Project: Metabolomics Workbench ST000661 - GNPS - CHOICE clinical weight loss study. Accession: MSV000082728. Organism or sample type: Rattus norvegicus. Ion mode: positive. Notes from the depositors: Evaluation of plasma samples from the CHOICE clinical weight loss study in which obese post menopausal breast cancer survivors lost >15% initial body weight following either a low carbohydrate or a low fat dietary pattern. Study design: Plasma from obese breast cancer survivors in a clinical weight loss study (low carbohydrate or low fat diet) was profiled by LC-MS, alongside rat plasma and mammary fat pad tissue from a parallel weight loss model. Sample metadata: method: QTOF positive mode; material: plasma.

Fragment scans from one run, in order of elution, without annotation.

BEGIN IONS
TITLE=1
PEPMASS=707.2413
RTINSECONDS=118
217.0187 9
427.0119 25
457.1515 100
512.3590 4
513.2154 53
707.2476 87
END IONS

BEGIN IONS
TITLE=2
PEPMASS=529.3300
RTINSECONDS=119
86.0983 2
104.1081 15
138.9623 1
162.9493 3
181.0269 1
184.0712 2
240.1040 5
260.9265 1
286.9340 1
290.9383 1
309.2096 2
316.9590 2
327.2881 4
366.1792 1
396.1508 2
433.2061 6
433.2693 3
433.2894 1
445.2025 10
463.2089 2
473.1234 3
473.1514 3
489.2298 7
492.2755 4
492.3441 24
499.7911 6
529.3301 100
END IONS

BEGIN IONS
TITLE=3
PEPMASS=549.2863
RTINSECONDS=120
59.0642 79
86.0975 10
104.1087 37
105.1123 12
125.0024 5
162.9489 4
166.0646 4
184.0737 100
185.0756 28
229.0069 8
435.1780 11
448.2848 5
472.2805 7
489.2300 5
489.2458 7
490.2388 36
490.2632 6
530.3518 12
531.3613 39
531.3779 11
547.6230 6
END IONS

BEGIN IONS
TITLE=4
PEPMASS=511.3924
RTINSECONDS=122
86.0987 4
104.1088 25
105.1120 7
125.0002 7
184.0739 100
185.0766 30
328.2944 6
493.3489 52
509.7410 5
END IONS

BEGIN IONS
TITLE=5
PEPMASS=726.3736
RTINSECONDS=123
473.2636 23
510.3500 7
532.3389 100
726.3760 11
END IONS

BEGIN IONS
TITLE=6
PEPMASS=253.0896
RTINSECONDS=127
59.0644 42
114.9537 5
116.9685 79
134.9788 4
152.9885 4
195.0366 100
253.0887 8
END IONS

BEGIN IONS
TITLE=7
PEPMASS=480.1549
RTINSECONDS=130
149.0447 10
167.0555 6
207.0322 43
223.0630 71
225.0447 3
241.0766 5
265.0169 6
266.9999 12
281.0505 100
297.0819 44
299.0582 7
341.0186 8
355.0706 30
371.1008 31
445.1238 15
463.1306 34
480.1522 10
END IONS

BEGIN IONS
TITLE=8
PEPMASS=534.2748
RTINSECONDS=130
124.9997 13
166.0622 11
184.0734 87
244.9986 7
321.0315 7
377.0940 25
433.1533 100
447.2837 3
475.2682 3
489.2201 11
534.2782 50
END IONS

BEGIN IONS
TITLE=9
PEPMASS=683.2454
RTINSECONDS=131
116.9689 8
195.0361 100
427.0119 20
445.0172 3
487.2785 6
546.3532 7
547.3553 8
554.3423 6
554.8414 14
683.2487 90
END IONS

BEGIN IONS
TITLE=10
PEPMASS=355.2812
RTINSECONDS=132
83.0903 3
95.0901 3
107.0881 4
149.1306 4
163.1427 6
245.2286 15
263.2343 21
295.1966 100
296.1954 6
313.2029 6
337.2791 24
337.3014 11
355.2802 25
END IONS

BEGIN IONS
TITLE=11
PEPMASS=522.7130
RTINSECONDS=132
104.1085 15
166.0701 4
184.0736 100
339.3096 7
504.3537 66
END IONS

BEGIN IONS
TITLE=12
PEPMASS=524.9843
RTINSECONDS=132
125.0008 7
184.0738 100
185.0784 4
506.3618 13
522.7197 4
END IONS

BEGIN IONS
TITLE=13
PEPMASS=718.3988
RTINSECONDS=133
184.0735 33
506.3605 4
524.3716 100
718.4017 20
END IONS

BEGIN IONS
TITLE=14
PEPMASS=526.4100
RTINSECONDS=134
125.0003 4
184.0738 100
185.0772 45
186.0783 34
508.3693 11
END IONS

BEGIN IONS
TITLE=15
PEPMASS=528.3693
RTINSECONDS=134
86.0985 4
125.0027 7
127.0098 8
184.0737 100
185.0775 66
186.0790 87
187.0779 14
187.0851 9
287.2839 28
427.0154 5
458.1528 5
468.1556 5
469.2825 15
487.2063 10
526.3713 5
END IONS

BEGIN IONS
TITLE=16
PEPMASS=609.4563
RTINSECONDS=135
86.0980 19
104.1087 3
184.0686 8
198.0893 7
232.9858 7
240.1048 4
353.0346 3
415.2099 14
421.2661 4
489.1870 4
489.2175 62
538.3817 6
549.2632 16
549.3564 4
591.4147 6
609.4625 100
END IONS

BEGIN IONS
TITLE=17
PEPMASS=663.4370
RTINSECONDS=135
86.1004 2
146.9855 2
184.0741 16
185.0751 3
341.3022 4
487.2825 23
546.3555 53
663.4387 100
END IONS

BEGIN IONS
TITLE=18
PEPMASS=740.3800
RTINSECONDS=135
341.3070 3
487.2805 21
546.3543 100
740.3846 15
END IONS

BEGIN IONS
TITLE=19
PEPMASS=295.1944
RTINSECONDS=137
56.9718 1
82.0680 1
101.1094 1
116.9680 6
151.1122 1
152.9960 1
193.1285 1
195.0367 13
225.1131 1
237.0824 8
237.1010 1
295.1960 100
END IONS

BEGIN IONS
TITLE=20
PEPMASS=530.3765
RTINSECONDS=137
104.1087 2
131.0105 2
232.9827 12
285.2750 2
341.3078 16
347.3056 2
347.3187 2
427.2788 2
471.3060 41
489.2245 55
507.2365 3
530.3813 100
END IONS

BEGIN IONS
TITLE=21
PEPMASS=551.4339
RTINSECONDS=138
184.0734 75
185.0752 20
233.9778 3
295.1950 100
313.2049 13
473.2430 6
490.2347 5
491.2249 21
491.2963 11
510.2054 17
530.7555 4
533.3455 4
533.3862 12
542.3287 4
551.4299 71
END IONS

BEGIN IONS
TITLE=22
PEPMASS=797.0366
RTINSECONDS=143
104.1089 6
184.0754 4
330.0333 1
386.0662 2
487.2775 4
490.3158 1
501.1633 1
506.3608 6
524.3724 16
535.3502 1
546.3508 14
626.3068 2
634.4030 1
670.3335 1
729.4080 1
785.4333 3
785.5490 1
794.5305 2
797.0399 100
END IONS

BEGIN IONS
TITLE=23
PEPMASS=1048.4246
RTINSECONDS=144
184.0738 15
506.3615 9
507.3641 6
524.3718 100
525.3746 73
627.4726 5
628.4736 5
1045.4098 9
END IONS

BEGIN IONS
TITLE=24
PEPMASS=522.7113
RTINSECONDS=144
104.1077 18
124.9979 3
184.0763 100
184.0983 4
504.3346 13
506.3625 7
END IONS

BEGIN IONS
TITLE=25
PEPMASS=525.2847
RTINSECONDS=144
86.0981 5
104.1085 23
105.1114 6
125.0006 8
184.0740 100
185.0768 29
342.3092 6
506.3615 4
507.3651 44
523.7113 6
END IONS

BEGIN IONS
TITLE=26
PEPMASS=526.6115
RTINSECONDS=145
86.0986 6
104.1084 29
105.1118 10
125.0007 9
184.0738 100
185.0767 48
186.0780 33
343.3115 5
449.2945 3
508.3672 63
524.7169 7
END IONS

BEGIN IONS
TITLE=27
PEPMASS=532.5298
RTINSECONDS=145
104.1100 11
472.3083 12
473.3084 100
473.3177 24
END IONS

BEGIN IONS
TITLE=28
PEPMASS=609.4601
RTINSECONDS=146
71.0750 1
86.0985 22
184.0733 2
198.0897 2
538.3860 12
609.4615 100
END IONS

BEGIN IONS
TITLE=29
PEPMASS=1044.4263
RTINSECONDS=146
520.3434 100
END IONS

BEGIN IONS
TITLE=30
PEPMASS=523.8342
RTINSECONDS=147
104.1090 21
125.0007 3
184.0742 97
258.1091 8
341.3044 10
447.2888 5
506.3610 100
END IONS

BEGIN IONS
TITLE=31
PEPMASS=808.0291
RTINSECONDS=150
104.1092 4
487.2826 26
546.3528 100
572.3707 5
614.1876 5
616.1861 4
808.0310 50
END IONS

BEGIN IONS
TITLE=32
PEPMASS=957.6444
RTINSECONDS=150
104.1088 11
524.3641 8
546.3364 3
546.3615 43
547.3591 14
557.2366 6
560.3594 5
616.1748 23
616.2064 7
617.1758 57
617.2094 7
674.2355 10
675.2176 9
675.2449 5
675.3184 7
816.0130 4
816.5280 13
901.4697 7
957.6581 100
END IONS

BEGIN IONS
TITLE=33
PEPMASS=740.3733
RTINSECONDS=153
104.1075 8
340.9985 4
487.2772 28
546.3524 100
680.4639 4
740.3752 32
END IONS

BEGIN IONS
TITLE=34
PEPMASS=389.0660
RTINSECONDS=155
116.9688 34
134.9793 5
195.0365 100
371.0559 18
389.0653 5
END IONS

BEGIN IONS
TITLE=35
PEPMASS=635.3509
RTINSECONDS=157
59.0659 5
104.1077 2
184.0724 51
185.0810 20
195.0344 6
500.1594 74
557.1676 5
558.1536 16
562.1750 11
573.1887 27
576.1357 16
581.2499 22
616.1689 6
617.2601 22
618.2172 11
635.3539 100
END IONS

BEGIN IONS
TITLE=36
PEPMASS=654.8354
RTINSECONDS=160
337.0243 5
393.0867 4
525.1824 14
581.2433 49
582.2464 10
637.3065 100
638.3085 34
END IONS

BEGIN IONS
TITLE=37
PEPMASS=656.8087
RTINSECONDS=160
337.0214 5
393.0916 4
525.1667 4
525.1867 10
526.1832 3
527.1877 5
581.2438 47
582.2438 6
583.2485 25
637.3062 100
638.3058 5
639.3121 80
648.3022 6
654.3378 11
656.8132 16
END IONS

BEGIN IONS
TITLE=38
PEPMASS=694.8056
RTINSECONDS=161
327.2915 6
393.0825 7
469.1513 4
579.5302 100
579.5692 6
581.2341 25
581.2752 8
637.3026 54
654.3350 7
656.2806 33
686.2834 30
686.3277 3
694.8104 44
END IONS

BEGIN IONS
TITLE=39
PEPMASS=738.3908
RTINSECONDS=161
102.0926 15
525.1858 5
581.2493 24
637.3149 55
659.2805 5
694.2534 3
720.2932 2
735.2720 6
738.3907 100
END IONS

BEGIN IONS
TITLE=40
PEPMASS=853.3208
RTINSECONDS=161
217.0176 27
617.1826 2
659.2883 51
853.3170 100
END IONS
